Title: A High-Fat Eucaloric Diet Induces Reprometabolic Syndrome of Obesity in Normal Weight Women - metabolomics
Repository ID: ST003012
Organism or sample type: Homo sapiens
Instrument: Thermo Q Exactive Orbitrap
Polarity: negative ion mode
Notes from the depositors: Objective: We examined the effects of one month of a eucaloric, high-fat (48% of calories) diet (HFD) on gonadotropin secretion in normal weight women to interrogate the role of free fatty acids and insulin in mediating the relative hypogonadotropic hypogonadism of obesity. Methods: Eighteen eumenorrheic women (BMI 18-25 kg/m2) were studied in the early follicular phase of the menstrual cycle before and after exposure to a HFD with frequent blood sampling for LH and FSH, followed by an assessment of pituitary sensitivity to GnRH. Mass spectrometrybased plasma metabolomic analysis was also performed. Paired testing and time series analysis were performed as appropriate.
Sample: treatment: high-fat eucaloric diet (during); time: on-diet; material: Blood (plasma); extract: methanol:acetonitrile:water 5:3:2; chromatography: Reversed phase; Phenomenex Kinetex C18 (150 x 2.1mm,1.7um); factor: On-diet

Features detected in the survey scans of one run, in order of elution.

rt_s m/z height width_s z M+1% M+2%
221 206.076 7.4e4 5 - - -
221 189.097 7.3e4 3 - - -
222 154.025 8.5e4 3 - - -
222 140.009 8.3e4 8 - - -
222 320.138 7.9e4 5 - - -
222 174.933 7.8e4 9 - - -
222 344.138 7.0e4 3 - - -
222 167.020 1.5e5 15 - - -
222 195.042 6.1e4 2 - - -
222 168.031 1.2e5 8 - - -
222 202.037 1.1e5 15 - - -
222 161.010 7.8e4 2 - - -
222 152.009 7.4e4 2 - - -
222 129.019 7.2e4 2 - - -
222 160.014 6.2e4 4 - - -
222 201.041 5.5e4 2 - - -
223 182.950 1.8e5 11 - - -
223 239.069 1.1e5 35 - - -
223 128.024 1.1e5 4 - - -
223 159.999 1.1e5 5 - - -
223 117.027 1.1e5 5 - - -
223 248.080 1.0e5 16 - - -
223 103.016 9.5e4 7 - - -
223 262.988 9.2e4 12 - - -
223 215.093 9.1e4 7 - - -
223 245.116 7.3e4 6 - - -
223 163.098 6.4e4 2 - - -
223 256.132 6.1e4 2 - - -
223 234.100 6.0e4 2 - - -
223 702.598 7.6e4 4 - - -
223 294.111 7.1e4 6 - - -
224 139.014 7.8e4 9 - - -
224 159.938 4.3e5 12 - - -
224 201.957 1.3e5 11 - - -
224 192.082 1.1e5 5 - - -
224 217.073 9.2e4 4 - - -
224 100.925 8.0e4 7 - - -
224 137.939 7.5e4 11 - - -
224 594.376 7.2e4 2 - - -
224 271.095 5.8e4 4 - - -
224 156.944 1.9e5 11 - - -
225 346.993 3.9e5 3 - - -
225 178.066 1.0e5 3 - - -
225 207.088 8.4e4 8 - - -
225 124.058 7.7e4 3 - - -
225 168.077 7.4e4 7 - - -
225 147.075 6.6e4 6 - - -
225 213.097 5.6e4 2 - - -
225 885.551 3.6e5 5 1 63 -
225 417.341 8.7e4 5 - - -
225 180.033 6.8e4 2 - - -
225 119.035 2.4e5 2 - - -
225 288.073 2.0e5 1 - - -
225 194.049 1.8e5 2 - - -
226 742.540 3.6e5 4 - - -
226 791.543 2.4e5 3 1 40 -
226 134.893 2.0e5 2 - - -
226 898.492 1.9e5 4 1 65 -
226 794.572 1.6e5 3 1 39 -
226 111.038 7.8e4 7 - - -
226 147.055 7.2e4 3 - - -
226 253.217 7.1e4 12 - - -
226 148.087 6.5e4 3 - - -
226 722.515 6.1e4 3 - - -
226 85.173 5.7e4 3 - - -
226 126.066 5.3e4 1 - - -
226 239.060 5.0e4 4 - - -
226 93.399 7.0e4 1 - - -
226 595.495 6.9e4 4 - - -
226 161.913 6.3e4 4 - - -
226 91.841 5.5e4 2 - - -
226 231.088 5.5e4 2 - - -
226 174.886 6.3e4 8 - - -
227 864.577 3.8e5 3 1 56 -
227 160.935 3.7e5 6 - - -
227 790.540 3.6e5 4 - - -
227 716.525 2.4e5 4 1 57 -
227 743.544 1.7e5 4 1 37 -
227 752.555 1.3e5 4 - - -
227 724.530 8.8e4 3 - - -
227 792.579 8.7e4 6 - - -
227 257.847 8.2e4 3 - - -
227 164.034 8.1e4 2 - - -
227 207.105 6.9e4 4 - - -
227 93.511 3.8e4 4 - - -
227 256.846 3.1e5 8 - - -
227 894.549 2.1e5 2 1 48 -
227 351.203 1.5e5 3 - - -
227 524.279 1.4e5 4 1 32 -
227 91.842 1.3e5 2 - - -
227 876.577 1.1e5 3 1 44 -
227 201.906 8.1e4 3 - - -
227 167.020 7.2e4 3 - - -
227 857.676 6.5e4 5 - - -
227 830.595 4.9e4 3 - - -
227 920.563 4.6e4 2 - - -
227 521.390 4.5e4 3 - - -
227 272.821 3.9e4 3 - - -
227 285.083 3.5e5 4 - - -
227 91.002 3.0e5 2 - - -
227 173.056 2.2e5 2 - - -
227 778.562 2.1e5 4 1 40 -
227 316.948 1.2e5 2 - - -
227 330.964 1.2e5 2 - - -
227 102.955 1.1e5 4 - - -
227 252.904 8.5e4 2 - - -
227 802.561 7.8e4 3 1 46 -
227 320.891 6.6e4 1 - - -
227 804.577 6.3e4 3 - - -
227 185.915 6.0e4 3 - - -
227 342.873 5.7e4 1 - - -
227 202.046 4.6e4 2 - - -
227 918.548 4.0e4 2 - - -
227 182.921 2.9e4 1 - - -
228 180.972 3.3e5 2 - - -
228 248.961 3.2e5 2 - - -
228 196.022 2.6e5 1 - - -
228 101.932 2.5e5 4 - - -
228 262.976 2.1e5 2 - - -
228 116.034 1.7e5 2 - - -
228 145.923 1.4e5 5 - - -
228 387.115 1.2e5 2 - - -
228 98.938 1.1e5 4 - - -
228 154.995 9.9e4 2 - - -
228 87.019 9.7e4 2 - - -
228 129.975 9.2e4 2 - - -
228 341.109 8.4e4 2 - - -
228 102.018 8.0e4 5 - - -
228 159.040 7.6e4 2 - - -
228 274.886 7.1e4 2 - - -
228 117.054 7.0e4 10 - - -
228 130.050 6.8e4 2 - - -
228 142.928 6.0e4 4 - - -
228 132.029 5.7e4 1 - - -
228 102.931 5.6e4 3 - - -
228 398.952 4.2e4 1 - - -
228 113.925 4.1e4 2 - - -
228 146.965 3.0e4 2 - - -
228 564.331 2.3e5 3 1 31 -
228 194.988 2.2e5 3 - - -
228 71.012 2.0e5 24 - - -
228 128.958 1.9e5 3 - - -
228 480.310 1.1e5 6 - - -
228 342.000 9.1e4 3 - - -
228 461.965 7.1e4 2 - - -
228 105.018 6.7e4 21 - - -
228 634.335 6.2e4 3 - - -
228 636.351 5.6e4 7 - - -
228 218.963 5.0e4 2 - - -
228 84.989 4.7e4 3 - - -
228 359.990 4.1e4 2 - - -
228 189.016 3.8e4 2 - - -
228 278.950 3.6e4 1 - - -
228 138.019 2.7e4 1 - - -
228 172.997 1.9e5 4 - - -
228 539.227 9.7e4 2 1 34 -
228 908.564 7.8e4 4 1 59 -
228 538.316 6.9e4 3 - - -
228 203.082 6.2e4 2 - - -
228 401.131 5.5e4 3 - - -
228 241.145 5.3e4 8 - - -
228 656.319 3.9e4 2 - - -
228 810.530 3.6e4 2 - - -
228 221.082 3.6e4 3 - - -
229 155.990 2.4e5 1 - - -
229 476.279 1.8e5 3 - - -
229 348.998 1.1e5 3 - - -
229 198.931 8.7e4 9 - - -
229 209.004 7.9e4 3 - - -
229 170.006 7.0e4 2 - - -
229 816.577 6.5e4 5 - - -
229 276.992 6.3e4 3 - - -
229 650.366 4.5e4 3 - - -
229 648.350 4.3e4 2 - - -
229 588.332 4.0e5 4 1 29 -
229 347.003 3.1e5 3 - - -
229 156.990 2.5e5 3 - - -
229 348.001 2.5e5 4 - - -
229 578.347 2.2e5 4 - - -
229 142.974 2.0e5 3 - - -
229 478.295 1.0e5 5 - - -
229 143.070 7.9e4 25 - - -
229 137.023 7.4e4 6 - - -
229 146.024 7.1e4 14 - - -
229 93.399 7.0e4 2 - - -
229 131.070 5.6e4 13 - - -
229 871.692 5.5e4 6 - - -
229 223.020 5.3e4 4 - - -
229 115.002 4.6e4 14 - - -
229 786.530 4.2e4 3 - - -
229 652.384 4.2e4 3 - - -
229 99.007 4.1e4 17 - - -
229 666.400 3.8e4 3 - - -
229 199.170 3.5e4 6 - - -
229 160.024 3.0e4 1 - - -
229 297.153 3.0e4 3 - - -
229 602.347 4.3e5 3 1 39 -
229 156.944 1.4e5 5 - - -
229 165.018 1.1e5 11 - - -
229 114.948 6.3e4 6 - - -
229 171.019 4.8e4 8 - - -
229 213.085 4.4e4 6 - - -
229 303.961 4.4e4 1 - - -
229 638.369 4.3e4 5 - - -
229 289.946 4.0e4 8 - - -
229 664.383 3.8e4 2 - - -
229 176.894 3.8e4 2 - - -
229 506.326 3.5e4 3 - - -
229 175.079 3.3e4 3 - - -
229 126.018 3.0e4 4 - - -
230 272.884 1.6e5 12 - - -
230 215.009 1.0e5 16 - - -
230 552.331 6.5e4 6 - - -
230 203.030 5.9e4 8 - - -
230 164.071 3.3e4 2 - - -
230 519.261 4.4e5 2 1 33 -
230 192.911 1.5e5 21 - - -
230 117.018 1.4e5 7 - - -
230 171.138 5.2e4 26 - - -
230 660.262 4.2e4 2 - - -
230 344.006 1.8e5 7 - - -
230 241.092 6.9e4 5 - - -
230 116.936 4.6e4 6 - - -
230 638.277 4.5e4 6 - - -
230 325.185 4.2e4 2 - - -
230 240.077 2.8e4 3 - - -
231 131.081 2.4e5 9 - - -
231 235.979 8.9e4 14 - - -
231 171.498 8.5e4 7 - - -
231 114.055 6.6e4 7 - - -
231 217.046 6.0e4 5 - - -
231 116.940 5.9e4 6 - - -
231 500.279 3.4e5 4 1 36 -
231 116.923 3.0e5 5 - - -
231 268.114 1.2e5 4 - - -
231 88.039 9.8e4 3 - - -
231 122.032 9.6e4 6 - - -
231 201.957 7.2e4 8 - - -
231 162.078 5.6e4 13 - - -
231 211.073 5.0e4 3 - - -
231 137.891 4.0e4 2 - - -
231 138.970 3.7e4 4 - - -
231 108.055 3.4e5 8 - - -
231 116.923 3.1e5 7 - - -
231 271.941 2.9e5 16 - - -
231 129.054 2.2e5 24 - - -
231 80.024 1.6e5 7 - - -
231 81.044 1.5e5 20 - - -
231 171.102 1.2e5 11 - - -
231 145.061 1.2e5 4 - - -
231 160.062 1.2e5 3 - - -
231 94.040 1.0e5 3 - - -
231 282.252 7.1e4 6 - - -
231 142.943 6.2e4 13 - - -
231 108.044 5.2e4 10 - - -
231 613.264 5.2e4 5 - - -
231 94.003 4.8e4 3 - - -
231 119.932 4.0e4 6 - - -
231 299.045 4.0e4 12 - - -
231 113.059 3.2e4 3 - - -
232 134.071 3.2e5 7 - - -
232 111.055 1.5e5 26 - - -
232 110.071 8.5e4 7 - - -
232 227.202 7.8e4 6 - - -
232 174.863 7.5e4 10 - - -
232 297.244 7.2e4 5 - - -
232 152.082 6.3e4 8 - - -
232 260.134 4.9e4 2 - - -
232 129.045 4.4e4 19 - - -
232 170.046 4.0e4 3 - - -
232 243.100 3.8e4 17 - - -
232 207.088 3.7e4 3 - - -
232 131.035 4.2e5 20 - - -
232 144.056 3.7e5 12 - - -
232 116.024 3.4e5 8 - - -
232 186.078 3.2e5 8 - - -
232 177.077 2.1e5 20 - - -
232 172.062 1.9e5 7 - - -
232 189.078 1.9e5 23 - - -
232 103.002 1.7e5 4 - - -
232 198.078 1.7e5 9 - - -
232 142.040 1.5e5 8 - - -
232 110.043 1.4e5 25 - - -
232 200.094 1.2e5 9 - - -
232 256.236 1.2e5 6 - - -
232 158.071 1.1e5 7 - - -
232 201.135 1.1e5 4 - - -
232 90.008 1.1e5 3 - - -
232 184.062 1.1e5 3 - - -
232 183.067 1.1e5 8 - - -
232 117.045 1.1e5 10 - - -
232 135.066 1.0e5 4 - - -
232 211.919 1.0e5 20 - - -
232 169.051 9.8e4 4 - - -
232 225.089 9.7e4 8 - - -
232 214.073 9.4e4 5 - - -
232 210.078 9.0e4 7 - - -
232 157.086 9.0e4 11 - - -
232 191.093 8.6e4 20 - - -
232 213.090 8.3e4 8 - - -
232 238.969 7.8e4 9 - - -
232 188.093 7.7e4 5 - - -
232 176.082 6.8e4 21 - - -
232 126.066 5.9e4 7 - - -
232 122.974 5.9e4 25 - - -
232 239.105 5.7e4 3 - - -
232 126.055 5.4e4 10 - - -
232 175.861 4.8e4 6 - - -
232 175.098 4.7e4 3 - - -
232 200.057 4.7e4 3 - - -
232 230.105 4.6e4 19 - - -
232 151.070 4.3e4 3 - - -
232 197.083 4.1e4 5 - - -
232 141.029 4.0e4 5 - - -
232 135.038 3.7e4 2 - - -
232 232.975 3.6e4 4 - - -
232 170.072 3.5e4 3 - - -
232 147.067 4.3e5 9 - - -
232 105.044 3.8e5 21 - - -
232 375.294 3.3e5 4 1 23 -
232 281.249 2.8e5 6 - - -
232 299.099 2.2e5 11 - - -
232 135.055 1.9e5 24 - - -
232 232.869 1.5e5 9 - - -
232 185.083 1.2e5 7 - - -
232 219.851 1.2e5 15 - - -
232 122.071 8.5e4 5 - - -
232 325.913 8.1e4 9 - - -
232 270.943 7.2e4 22 - - -
232 178.965 6.0e4 13 - - -
232 196.062 5.1e4 9 - - -
232 288.948 4.6e4 8 - - -
232 116.936 4.6e4 4 - - -
232 146.101 4.4e4 4 - - -
232 139.061 4.1e4 3 - - -
232 96.044 3.9e4 4 - - -
232 117.923 3.3e4 2 - - -
233 239.078 3.7e5 14 - - -
233 163.952 1.9e5 19 - - -
233 233.867 1.4e5 6 - - -
233 279.233 9.1e4 5 - - -
233 244.925 8.7e4 23 - - -
233 130.964 7.4e4 15 - - -
233 116.070 7.3e4 5 - - -
233 260.116 6.0e4 6 - - -
233 622.335 5.3e4 7 - - -
233 269.213 3.8e4 4 - - -
233 177.967 4.3e5 16 - - -
233 174.933 1.4e5 13 - - -
233 612.262 1.2e5 5 - - -
233 608.319 6.1e4 9 - - -
233 290.964 5.5e4 6 - - -
233 153.913 4.3e4 18 - - -
234 208.940 9.1e4 16 - - -
234 228.064 7.7e4 5 - - -
234 168.042 6.7e4 6 - - -
234 112.936 5.1e4 6 - - -
234 213.935 4.6e4 16 - - -
234 269.013 3.2e4 5 - - -
234 130.086 9.8e4 11 - - -
234 242.080 6.9e4 5 - - -
234 242.176 3.4e4 2 - - -
234 116.924 2.2e5 3 - - -
234 254.997 6.4e4 7 - - -
234 149.082 5.2e4 21 - - -
234 157.005 3.7e4 14 - - -
234 224.953 3.4e4 2 - - -
235 222.955 2.1e5 17 - - -
235 176.970 1.5e5 15 - - -
235 339.928 4.6e4 8 - - -
235 311.897 3.7e4 9 - - -
235 233.924 3.3e4 8 - - -
235 289.897 7.8e4 18 - - -
235 276.874 6.5e4 2 - - -
235 274.880 6.3e4 3 - - -
235 240.945 6.2e4 4 - - -
235 236.878 3.5e4 3 - - -
235 98.971 7.2e4 4 - - -
235 146.994 5.0e4 8 - - -
235 137.966 4.1e4 8 - - -
235 162.930 3.5e4 2 - - -
235 304.980 3.4e4 5 - - -
235 284.991 3.0e4 3 - - -
235 202.029 2.9e4 3 - - -
236 118.923 2.2e5 7 - - -
236 100.003 1.5e5 10 - - -
236 156.056 1.1e5 20 - - -
236 104.034 4.9e4 9 - - -
236 218.104 4.0e4 8 - - -
236 72.992 2.6e5 10 - - -
236 176.949 2.3e5 15 - - -
236 273.883 3.5e4 7 - - -
236 149.071 3.4e4 3 - - -
236 232.925 2.4e5 11 - - -
236 207.942 2.0e5 16 - - -
236 234.920 1.9e5 11 - - -
236 193.926 6.7e4 16 - - -
236 260.902 4.4e4 16 - - -
236 300.912 4.4e4 4 - - -
236 272.939 3.3e4 6 - - -
